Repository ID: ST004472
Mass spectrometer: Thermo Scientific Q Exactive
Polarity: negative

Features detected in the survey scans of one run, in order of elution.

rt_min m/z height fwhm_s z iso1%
2.37 80.916 2.7e5 2 - -
2.37 93.034 2.4e5 3 - -
2.37 529.283 2.0e5 4 - -
2.37 230.996 2.0e5 3 - -
2.37 372.185 1.9e5 3 - -
2.37 73.249 1.9e5 2 - -
2.37 397.205 1.7e5 4 - -
2.38 399.220 6.1e5 5 - -
2.38 317.249 4.7e5 6 - -
2.38 296.606 4.2e5 12 - -
2.38 274.189 4.0e5 4 - -
2.38 289.217 3.7e5 7 - -
2.38 615.535 2.4e5 3 - -
2.38 613.519 9.8e5 3 1 44
2.38 191.180 6.2e5 6 - -
2.38 480.278 6.2e5 4 - -
2.38 603.441 6.0e5 2 - -
2.38 254.623 5.9e5 5 - -
2.38 457.153 4.7e5 4 - -
2.38 182.045 4.4e5 7 - -
2.38 159.056 1.8e5 2 - -
2.38 112.971 1.7e5 5 - -
2.39 265.147 9.5e5 5 - -
2.39 379.252 8.2e5 6 1 13
2.39 589.519 6.4e5 3 1 37
2.39 217.017 5.7e5 5 - -
2.39 287.105 4.5e5 7 - -
2.39 233.012 3.8e5 4 - -
2.39 171.012 3.7e5 2 - -
2.39 187.007 3.5e5 5 - -
2.39 124.991 3.5e5 2 - -
2.39 591.534 3.0e5 2 - -
2.39 539.410 2.8e5 2 - -
2.39 321.044 2.5e5 3 - -
2.39 576.230 2.2e5 2 - -
2.39 225.113 2.1e5 9 - -
2.39 370.169 1.7e5 3 - -
2.39 213.963 1.3e5 3 - -
2.39 277.028 1.2e5 4 - -
2.39 339.209 9.5e5 3 - -
2.39 255.367 8.2e5 2 - -
2.39 298.284 6.3e5 5 - -
2.39 80.965 5.1e5 7 - -
2.39 377.236 4.8e5 5 - -
2.39 230.013 4.5e5 5 - -
2.39 259.969 3.6e5 5 - -
2.39 441.267 2.9e5 4 - -
2.39 194.905 2.6e5 2 - -
2.39 473.164 2.3e5 9 - -
2.39 259.233 1.9e5 5 - -
2.39 402.231 1.3e5 2 - -
2.40 293.248 5.4e5 5 - -
2.40 335.151 4.6e5 8 - -
2.40 511.272 4.4e5 3 - -
2.40 393.241 3.4e5 4 - -
2.40 78.918 2.2e5 2 - -
2.40 553.518 2.2e5 4 - -
2.40 604.445 1.2e5 3 - -
2.40 801.491 1.2e5 3 - -
2.40 82.954 6.9e5 5 - -
2.40 341.269 6.3e5 4 - -
2.40 276.029 4.3e5 3 - -
2.40 312.171 4.0e5 3 - -
2.40 249.185 3.9e5 6 - -
2.40 365.224 3.6e5 4 - -
2.40 84.951 3.5e5 3 - -
2.40 337.193 3.0e5 3 - -
2.40 381.058 2.7e5 5 - -
2.40 481.282 2.2e5 5 - -
2.40 515.409 1.4e5 4 - -
2.41 329.438 3.7e5 2 - -
2.41 122.975 3.1e5 6 - -
2.41 199.097 2.9e5 4 - -
2.41 446.326 2.5e5 2 - -
2.41 189.165 5.4e5 5 - -
2.41 284.419 4.8e5 5 - -
2.41 399.089 4.1e5 3 - -
2.41 229.958 3.9e5 6 - -
2.41 366.210 3.8e5 3 - -
2.41 275.045 3.6e5 3 - -
2.41 309.170 3.4e5 6 - -
2.41 316.970 2.9e5 7 - -
2.42 348.177 9.0e5 7 - -
2.42 557.457 7.4e5 4 - -
2.42 256.366 5.4e5 5 - -
2.42 280.388 5.2e5 4 - -
2.42 289.617 4.2e5 2 - -
2.42 578.245 3.8e5 5 - -
2.42 271.228 2.9e5 3 - -
2.42 487.342 2.1e5 3 - -
2.42 303.067 8.6e5 2 - -
2.42 281.101 8.4e5 3 - -
2.42 301.053 4.0e5 3 - -
2.42 533.456 3.0e5 4 - -
2.42 304.407 2.7e5 3 - -
2.42 247.170 2.6e5 3 - -
2.42 248.080 2.5e5 2 - -
2.42 252.204 2.1e5 2 - -
2.42 143.071 1.9e5 3 - -
2.43 275.201 8.7e5 5 - -
2.43 339.253 5.1e5 5 - -
2.43 293.629 2.4e5 2 - -
2.43 272.168 1.8e5 3 - -
2.43 375.220 7.4e5 6 - -
2.43 256.103 5.6e5 4 - -
2.43 265.217 3.2e5 4 - -
2.43 327.045 2.9e5 4 - -
2.43 485.326 2.4e5 3 - -
2.43 155.977 2.0e5 5 - -
2.43 370.153 2.0e5 2 - -
2.43 417.267 1.9e5 3 - -
2.43 442.296 1.9e5 3 - -
2.43 243.991 1.6e5 4 - -
2.44 251.201 9.2e5 5 - -
2.44 303.397 6.3e5 3 - -
2.44 316.257 5.9e5 5 - -
2.44 451.150 3.0e5 5 - -
2.44 301.381 3.0e5 2 - -
2.44 163.040 2.9e5 3 - -
2.44 509.456 2.9e5 3 - -
2.44 154.014 2.6e5 3 - -
2.44 558.460 2.6e5 5 - -
2.44 239.201 2.5e5 6 - -
2.44 327.419 2.3e5 8 - -
2.44 353.306 2.2e5 6 - -
2.44 325.238 1.7e5 5 - -
2.44 351.220 9.9e5 6 - -
2.44 341.671 4.3e5 7 - -
2.44 357.149 3.8e5 5 - -
2.44 224.173 3.1e5 5 - -
2.45 237.185 4.2e5 5 - -
2.45 367.042 1.6e5 1 - -
2.46 255.368 7.8e5 3 - -
2.46 279.387 4.7e5 3 - -
2.46 348.679 4.3e5 6 - -
2.46 225.186 4.1e5 6 - -
2.46 283.422 3.4e5 3 - -
2.46 349.167 1.7e5 3 - -
2.46 83.025 6.9e5 2 - -
2.46 356.171 5.1e5 5 - -
2.46 251.013 2.0e5 8 - -
2.46 404.150 2.0e5 6 - -
2.46 149.024 1.7e5 4 - -
2.46 290.119 1.6e5 3 - -
2.46 281.123 1.5e5 3 - -
2.46 483.441 1.5e5 4 - -
2.46 384.311 1.3e5 3 - -
2.46 152.035 1.3e5 19 - -
2.46 165.128 1.2e5 2 - -
2.47 258.153 4.8e5 5 1 20
2.47 545.314 2.7e5 4 1 35
2.47 207.139 2.6e5 4 - -
2.47 475.379 2.0e5 3 - -
2.47 451.378 1.9e5 2 - -
2.47 390.161 1.9e5 4 - -
2.47 220.146 1.7e5 4 - -
2.47 393.267 1.6e5 5 - -
2.47 356.153 1.3e5 2 - -
2.47 479.409 1.2e5 2 - -
2.47 205.123 1.2e5 7 - -
2.47 236.105 6.5e5 4 1 19
2.47 239.165 2.0e5 4 - -
2.47 253.088 1.8e5 3 - -
2.47 187.133 1.7e5 5 - -
2.47 681.259 1.7e5 3 - -
2.47 552.299 1.6e5 2 - -
2.47 278.606 1.4e5 4 - -
2.47 477.394 1.2e5 2 - -
2.47 357.079 1.2e5 2 - -
2.47 273.098 1.1e5 5 - -
2.47 323.188 1.1e5 3 - -
2.48 221.154 8.1e5 5 - -
2.48 344.231 4.1e5 5 - -
2.48 194.126 3.4e5 4 - -
2.48 334.161 2.7e5 5 - -
2.48 180.030 1.4e5 12 - -
2.48 243.197 1.2e5 2 - -
2.48 359.222 1.2e5 5 - -
2.48 149.133 7.8e5 5 1 13
2.48 401.200 5.6e5 6 1 21
2.48 291.124 5.3e5 5 - -
2.48 258.991 2.5e5 6 - -
2.49 299.075 2.2e5 4 - -
2.49 357.101 1.7e5 5 - -
2.49 191.107 1.3e5 5 - -
2.49 298.942 1.2e5 4 - -
2.49 221.082 9.0e5 5 1 15
2.49 213.186 8.2e5 5 1 15
2.49 321.242 1.4e5 8 - -
2.49 181.087 1.2e5 8 - -
2.50 221.104 1.4e5 18 - -
2.50 173.118 1.4e5 7 - -
2.50 315.196 6.0e5 6 1 26
2.50 532.302 1.8e5 7 - -
2.50 327.656 1.8e5 5 - -
2.50 327.040 1.4e5 2 - -
2.50 229.144 1.1e5 7 - -
2.51 387.238 3.8e5 6 - -
2.51 134.894 2.0e5 17 - -
2.51 314.582 1.9e5 4 - -
